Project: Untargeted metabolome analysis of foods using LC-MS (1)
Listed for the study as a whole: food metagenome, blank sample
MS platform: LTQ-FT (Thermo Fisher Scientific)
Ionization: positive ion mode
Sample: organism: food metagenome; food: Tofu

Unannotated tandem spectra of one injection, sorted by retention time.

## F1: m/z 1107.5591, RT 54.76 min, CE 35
<peaks>
439.106 / 11%,
607.670 / 14%,
642.682 / 24%,
765.941 / 24%,
860.326 / 9%,
909.160 / 100%,
930.709 / 21%,
945.225 / 73%,
1085.313 / 77%
</peaks>

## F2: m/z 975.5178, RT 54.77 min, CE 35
<peaks>
351.124 / 10%,
356.122 / 7%,
363.745 / 17%,
409.285 / 5%,
421.755 / 8%,
438.915 / 42%,
454.679 / 13%,
457.182 / 21%,
457.886 / 7%,
579.474 / 8%,
596.760 / 3%,
615.258 / 100%,
633.258 / 40%,
635.514 / 15%,
636.173 / 7%,
650.982 / 31%,
813.184 / 20%,
828.145 / 20%,
829.413 / 4%,
874.493 / 8%,
883.753 / 7%,
922.980 / 16%
</peaks>

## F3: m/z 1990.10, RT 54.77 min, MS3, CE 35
<peaks>
1806.148 / 17%,
1838.256 / 8%,
1864.730 / 6%,
1871.293 / 3%,
1881.339 / 6%,
1892.340 / 7%,
1894.896 / 10%,
1900.169 / 4%,
1909.463 / 4%,
1914.663 / 24%,
1918.061 / 16%,
1924.458 / 13%,
1926.215 / 10%,
1929.646 / 4%,
1934.275 / 22%,
1945.727 / 18%,
1947.244 / 3%,
1951.604 / 9%,
1952.229 / 4%,
1959.490 / 100%,
1966.823 / 3%,
1967.729 / 4%,
1976.388 / 48%,
1979.057 / 5%,
1980.464 / 7%,
1984.750 / 5%,
1985.877 / 14%,
1988.097 / 7%
</peaks>

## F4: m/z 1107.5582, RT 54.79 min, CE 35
<peaks>
304.680 / 5%,
400.423 / 11%,
457.071 / 23%,
554.200 / 17%,
728.580 / 10%,
746.274 / 29%,
834.797 / 11%,
899.769 / 36%,
908.472 / 46%,
909.569 / 100%,
936.611 / 30%,
958.465 / 7%,
979.460 / 6%,
1054.741 / 6%,
1077.439 / 33%,
1104.449 / 6%
</peaks>

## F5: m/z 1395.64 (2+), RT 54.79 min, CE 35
<peaks>
1801.404 / 6%,
1835.395 / 5%,
1848.234 / 8%,
1873.304 / 14%,
1883.906 / 14%,
1900.231 / 8%,
1905.152 / 4%,
1918.917 / 4%,
1938.488 / 11%,
1943.401 / 6%,
1947.328 / 4%,
1954.582 / 17%,
1958.566 / 12%,
1959.814 / 4%,
1961.717 / 5%,
1971.500 / 29%,
1976.563 / 9%,
1981.363 / 100%,
1993.770 / 4%,
1998.516 / 4%
</peaks>

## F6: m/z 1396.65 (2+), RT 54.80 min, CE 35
<peaks>
1786.571 / 14%,
1818.072 / 8%,
1825.951 / 15%,
1877.345 / 74%,
1885.894 / 21%,
1903.111 / 4%,
1904.140 / 4%,
1910.397 / 3%,
1931.816 / 4%,
1952.150 / 7%,
1952.775 / 10%,
1956.519 / 6%,
1957.660 / 59%,
1958.817 / 34%,
1960.498 / 4%,
1961.394 / 3%,
1970.761 / 46%,
1971.863 / 20%,
1974.695 / 29%,
1987.893 / 4%,
1988.564 / 16%,
1992.654 / 32%,
1995.123 / 100%,
1998.701 / 13%
</peaks>

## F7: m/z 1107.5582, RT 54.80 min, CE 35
<peaks>
340.418 / 37%,
544.621 / 30%,
677.309 / 27%,
884.103 / 100%,
909.681 / 79%,
933.686 / 51%,
953.517 / 25%,
954.654 / 62%,
1090.605 / 73%
</peaks>

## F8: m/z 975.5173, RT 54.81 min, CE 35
<peaks>
857.518 / 57%,
909.491 / 100%
</peaks>

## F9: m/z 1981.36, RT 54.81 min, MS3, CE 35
<peaks>
694.633 / 8%,
1803.948 / 22%,
1805.051 / 9%,
1832.658 / 14%,
1846.508 / 12%,
1857.976 / 54%,
1861.004 / 76%,
1867.255 / 32%,
1879.732 / 29%,
1885.789 / 13%,
1887.106 / 13%,
1890.332 / 16%,
1898.087 / 14%,
1900.461 / 11%,
1906.733 / 78%,
1908.834 / 38%,
1925.490 / 65%,
1928.654 / 13%,
1933.505 / 26%,
1940.123 / 23%,
1941.140 / 47%,
1948.506 / 100%,
1949.233 / 15%,
1954.025 / 14%,
1958.519 / 18%,
1961.520 / 15%,
1972.140 / 8%,
1977.858 / 13%
</peaks>

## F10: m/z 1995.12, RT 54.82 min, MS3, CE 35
<peaks>
1873.394 / 8%,
1876.161 / 20%,
1883.491 / 21%,
1904.480 / 8%,
1908.107 / 7%,
1914.388 / 36%,
1918.216 / 32%,
1924.983 / 14%,
1927.072 / 14%,
1937.753 / 11%,
1939.817 / 40%,
1942.773 / 47%,
1946.403 / 9%,
1947.586 / 10%,
1951.077 / 7%,
1963.411 / 100%,
1964.337 / 10%,
1965.428 / 9%,
1970.306 / 12%,
1971.374 / 7%,
1972.056 / 8%,
1973.266 / 71%,
1977.510 / 18%,
1984.278 / 44%,
1984.912 / 60%,
1987.078 / 98%,
1989.460 / 10%,
1991.668 / 10%
</peaks>

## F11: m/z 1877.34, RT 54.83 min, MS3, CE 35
<peaks>
1009.701 / 5%,
1685.671 / 5%,
1692.047 / 12%,
1754.345 / 18%,
1755.956 / 8%,
1773.953 / 13%,
1779.633 / 9%,
1790.019 / 21%,
1822.363 / 8%,
1833.460 / 10%,
1837.004 / 3%,
1840.696 / 8%,
1843.092 / 5%,
1847.888 / 17%,
1854.896 / 12%,
1859.463 / 16%,
1863.060 / 10%,
1869.472 / 86%,
1871.340 / 6%,
1872.823 / 100%
</peaks>

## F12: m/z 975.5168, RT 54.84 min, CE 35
<peaks>
277.160 / 15%,
381.180 / 34%,
383.201 / 8%,
403.463 / 16%,
409.480 / 5%,
420.896 / 3%,
457.282 / 28%,
492.794 / 10%,
597.489 / 30%,
615.247 / 100%,
632.866 / 67%,
650.949 / 5%,
651.655 / 12%,
813.093 / 14%,
870.426 / 13%
</peaks>
